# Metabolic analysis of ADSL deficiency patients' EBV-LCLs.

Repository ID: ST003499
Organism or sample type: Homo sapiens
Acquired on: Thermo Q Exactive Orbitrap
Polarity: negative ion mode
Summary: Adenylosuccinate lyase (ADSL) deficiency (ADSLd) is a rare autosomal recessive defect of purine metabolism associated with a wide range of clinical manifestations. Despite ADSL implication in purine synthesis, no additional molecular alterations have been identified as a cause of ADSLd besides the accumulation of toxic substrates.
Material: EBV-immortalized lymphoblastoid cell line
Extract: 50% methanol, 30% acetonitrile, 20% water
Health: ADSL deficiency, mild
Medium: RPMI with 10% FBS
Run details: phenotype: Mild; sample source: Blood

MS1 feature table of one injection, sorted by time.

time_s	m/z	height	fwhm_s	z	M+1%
755	249.171	9.2e4	8	-	-
755	284.268	8.5e4	24	-	-
756	96.980	3.4e5	6	-	-
756	117.019	3.2e5	336	-	-
756	630.819	2.8e5	47	-	-
756	194.977	1.1e5	8	-	-
758	142.051	3.1e5	82	-	-
758	125.900	2.1e5	16	-	-
758	294.906	1.3e5	16	-	-
758	117.056	1.2e5	305	-	-
758	227.202	1.1e5	35	-	-
758	118.051	8.3e4	6	-	-
758	374.847	7.7e4	10	-	-
758	135.945	6.8e4	9	-	-
758	196.941	5.3e4	14	-	-
759	169.850	4.1e5	305	-	-
759	94.030	1.2e5	10	-	-
759	103.059	8.0e4	9	-	-
760	362.051	6.5e5	10	1	15
760	728.796	1.5e5	23	-	-
760	239.129	8.5e4	13	-	-
760	211.098	6.2e4	5	-	-
760	241.217	5.8e4	18	-	-
760	130.095	5.6e4	14	-	-
761	116.035	1.6e5	325	-	-
761	460.028	8.9e4	8	-	-
761	272.000	7.1e4	9	-	-
761	227.093	5.9e4	8	-	-
761	99.020	5.4e4	20	-	-
763	680.789	6.6e4	6	-	-
763	789.756	6.2e4	10	-	-
763	197.093	5.3e4	11	-	-
764	80.965	3.3e5	255	-	-
764	319.044	1.8e5	14	-	-
764	125.900	1.6e5	8	-	-
764	149.009	8.9e4	10	-	-
764	139.023	7.7e4	60	-	-
764	141.056	6.5e4	13	-	-
764	730.759	5.4e4	18	-	-
764	269.212	5.2e4	21	-	-
764	125.061	5.1e4	20	-	-
765	99.056	1.2e5	218	-	-
765	88.004	1.0e5	247	-	-
765	164.957	8.5e4	11	-	-
765	119.035	7.5e4	65	-	-
765	140.035	5.8e4	20	-	-
767	259.023	3.2e5	10	-	-
767	434.865	3.0e5	49	-	-
767	532.842	3.0e5	58	-	-
767	471.078	2.9e5	9	-	-
767	186.046	1.9e5	8	-	-
767	652.801	1.4e5	25	-	-
767	93.009	1.2e5	114	-	-
767	219.186	1.1e5	32	-	-
767	125.097	9.4e4	205	-	-
767	241.058	5.0e4	6	-	-
768	357.000	8.9e4	8	-	-
768	137.036	7.2e4	29	-	-
768	97.959	7.2e4	10	-	-
768	95.976	5.5e4	9	-	-
769	336.888	3.1e5	73	-	-
769	199.007	2.1e5	46	-	-
769	220.976	6.8e4	48	-	-
769	164.083	6.6e4	16	-	-
769	171.031	5.8e4	20	-	-
769	124.002	5.7e4	80	-	-
769	145.087	5.5e4	15	-	-
769	169.123	5.0e4	8	-	-
770	194.900	4.0e5	32	-	-
770	131.035	1.6e5	311	-	-
770	275.089	1.1e5	6	-	-
770	82.030	9.3e4	51	-	-
770	169.066	8.9e4	20	-	-
770	167.058	8.0e4	195	-	-
770	215.002	6.2e4	19	-	-
772	178.884	4.4e5	33	-	-
772	98.956	2.6e5	29	-	-
772	325.520	2.2e5	9	-	-
772	125.900	2.2e5	10	-	-
772	145.123	1.6e5	322	-	-
772	198.992	1.1e5	38	-	-
772	309.507	8.9e4	15	-	-
772	750.778	8.5e4	22	-	-
772	207.103	8.2e4	22	-	-
772	354.839	7.5e4	24	-	-
772	158.009	5.6e4	41	-	-
772	181.014	5.1e4	9	-	-
773	184.958	4.2e5	10	-	-
773	216.981	2.9e5	72	-	-
773	500.973	1.8e5	11	-	-
773	303.084	1.2e5	9	-	-
773	480.983	8.9e4	13	-	-
773	652.047	8.7e4	10	-	-
773	187.098	8.3e4	42	-	-
773	674.783	7.1e4	20	-	-
773	179.884	5.9e4	14	-	-
773	108.022	5.6e4	19	-	-
773	94.993	5.5e4	18	-	-
773	268.740	5.2e4	13	-	-
773	182.997	5.1e4	50	-	-
